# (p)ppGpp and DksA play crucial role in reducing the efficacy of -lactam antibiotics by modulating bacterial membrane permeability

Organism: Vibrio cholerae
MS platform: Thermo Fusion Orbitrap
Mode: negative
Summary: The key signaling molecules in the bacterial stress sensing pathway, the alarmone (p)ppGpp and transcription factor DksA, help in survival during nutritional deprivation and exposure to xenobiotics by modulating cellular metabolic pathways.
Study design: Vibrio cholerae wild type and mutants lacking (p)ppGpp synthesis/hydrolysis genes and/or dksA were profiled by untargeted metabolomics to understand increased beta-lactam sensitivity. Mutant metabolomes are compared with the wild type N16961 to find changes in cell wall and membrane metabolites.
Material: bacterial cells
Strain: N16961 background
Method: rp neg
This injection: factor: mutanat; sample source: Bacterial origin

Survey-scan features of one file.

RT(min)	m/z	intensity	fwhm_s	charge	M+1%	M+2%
12.82	192.9934	3.1e4	48	-	-	-
12.82	90.9954	1.0e4	21	-	-	-
12.82	95.0249	2.9e3	12	-	-	-
12.85	91.0143	1.3e4	34	-	-	-
12.85	396.9068	2.9e3	19	-	-	-
12.85	387.8760	2.7e3	19	-	-	-
12.88	482.8997	4.6e3	64	-	-	-
12.88	458.8687	2.8e3	9	-	-	-
12.91	172.0979	3.3e3	19	-	-	-
12.94	242.9760	1.0e4	48	-	-	-
12.94	486.9034	5.4e3	50	-	-	-
12.97	101.0242	3.2e4	53	-	-	-
12.97	102.0195	2.2e4	89	-	-	-
12.97	392.9302	2.9e3	18	-	-	-
12.97	151.0399	2.5e3	19	-	-	-
13.00	356.9199	1.0e4	32	-	-	-
13.00	173.1182	5.0e3	61	-	-	-
13.00	229.9373	3.9e3	30	-	-	-
13.00	169.0869	3.9e3	29	-	-	-
13.00	130.9574	3.7e3	16	-	-	-
13.00	139.0399	3.1e3	11	-	-	-
13.03	134.0471	2.7e4	11	-	-	-
13.03	524.6266	6.2e3	12	-	-	-
13.03	364.9352	5.6e3	14	-	-	-
13.03	365.8887	4.4e3	27	-	-	-
13.06	128.9594	3.1e4	46	-	-	-
13.06	196.9452	1.0e4	16	-	-	-
13.06	199.0976	4.7e3	69	-	-	-
13.06	380.9004	4.2e3	25	-	-	-
13.06	221.9029	3.4e3	14	-	-	-
13.06	262.9118	3.1e3	14	-	-	-
13.06	146.9878	2.5e3	14	-	-	-
13.09	194.8557	5.2e3	21	-	-	-
13.09	606.0748	3.9e3	55	-	-	-
13.09	250.1449	3.4e3	32	-	-	-
13.12	172.9579	4.1e3	14	-	-	-
13.12	292.9584	4.1e3	48	-	-	-
13.12	378.8967	3.6e3	27	-	-	-
13.12	418.8894	3.0e3	29	-	-	-
13.15	218.9320	3.7e3	41	-	-	-
13.15	410.9354	3.5e3	62	-	-	-
13.15	143.1076	3.1e3	29	-	-	-
13.15	320.9039	2.4e3	16	-	-	-
13.17	323.9279	4.0e3	19	-	-	-
13.17	155.0713	3.3e3	34	-	-	-
13.17	124.0402	2.9e3	30	-	-	-
13.17	95.0249	2.5e3	18	-	-	-
13.20	174.8288	7.0e3	55	-	-	-
13.20	91.2348	5.9e3	48	-	-	-
13.20	88.9879	4.6e3	51	-	-	-
13.20	354.9454	3.9e3	27	-	-	-
13.20	233.8611	3.8e3	13	-	-	-
13.20	650.8686	3.7e3	25	-	-	-
13.23	196.9439	1.4e4	68	-	-	-
13.23	387.8762	3.0e3	18	-	-	-
13.26	112.9991	1.7e4	98	-	-	-
13.26	111.0086	3.6e3	32	-	-	-
13.26	222.9847	3.4e3	14	-	-	-
13.30	326.9036	3.4e4	7	-	-	-
13.30	101.0242	3.4e4	16	-	-	-
13.30	134.0471	3.1e4	14	-	-	-
13.30	170.8708	2.7e4	7	-	-	-
13.30	102.9486	2.7e4	7	-	-	-
13.30	216.8771	2.5e4	7	-	-	-
13.30	191.8551	2.4e4	7	-	-	-
13.30	224.9089	1.8e4	11	-	-	-
13.30	185.8657	1.8e4	9	-	-	-
13.30	172.8678	1.8e4	7	-	-	-
13.30	241.8991	1.8e4	9	-	-	-
13.30	320.8865	1.7e4	9	-	-	-
13.30	188.9331	1.7e4	9	-	-	-
13.30	136.9097	1.7e4	7	-	-	-
13.30	153.8999	1.4e4	11	-	-	-
13.30	163.9287	1.4e4	9	-	-	-
13.30	307.8562	1.3e4	6	-	-	-
13.30	194.9243	1.3e4	9	-	-	-
13.30	199.8869	1.3e4	11	-	-	-
13.30	159.8785	1.2e4	7	-	-	-
13.30	275.9062	1.2e4	11	-	-	-
13.30	143.8650	1.2e4	20	-	-	-
13.30	144.9432	1.1e4	14	-	-	-
13.30	126.8808	1.1e4	7	-	-	-
13.30	182.8966	1.1e4	9	-	-	-
13.30	462.8787	1.1e4	11	-	-	-
13.30	158.8467	1.0e4	11	-	-	-
13.30	316.8749	9.8e3	11	-	-	-
13.30	209.9190	8.6e3	11	-	-	-
13.30	123.9462	7.9e3	7	-	-	-
13.30	128.8779	6.7e3	11	-	-	-
13.30	136.8619	6.1e3	73	-	-	-
13.30	396.8913	5.8e3	20	-	-	-
13.30	226.9093	5.2e3	60	-	-	-
13.30	170.9460	4.7e3	50	-	-	-
13.30	262.9119	4.3e3	14	-	-	-
13.30	547.8567	4.2e3	16	-	-	-
13.30	596.6672	4.2e3	37	-	-	-
13.30	416.8470	3.9e3	18	-	-	-
13.30	185.1183	3.3e3	16	-	-	-
13.30	367.9067	3.2e3	22	-	-	-
13.30	280.9414	3.2e3	23	-	-	-
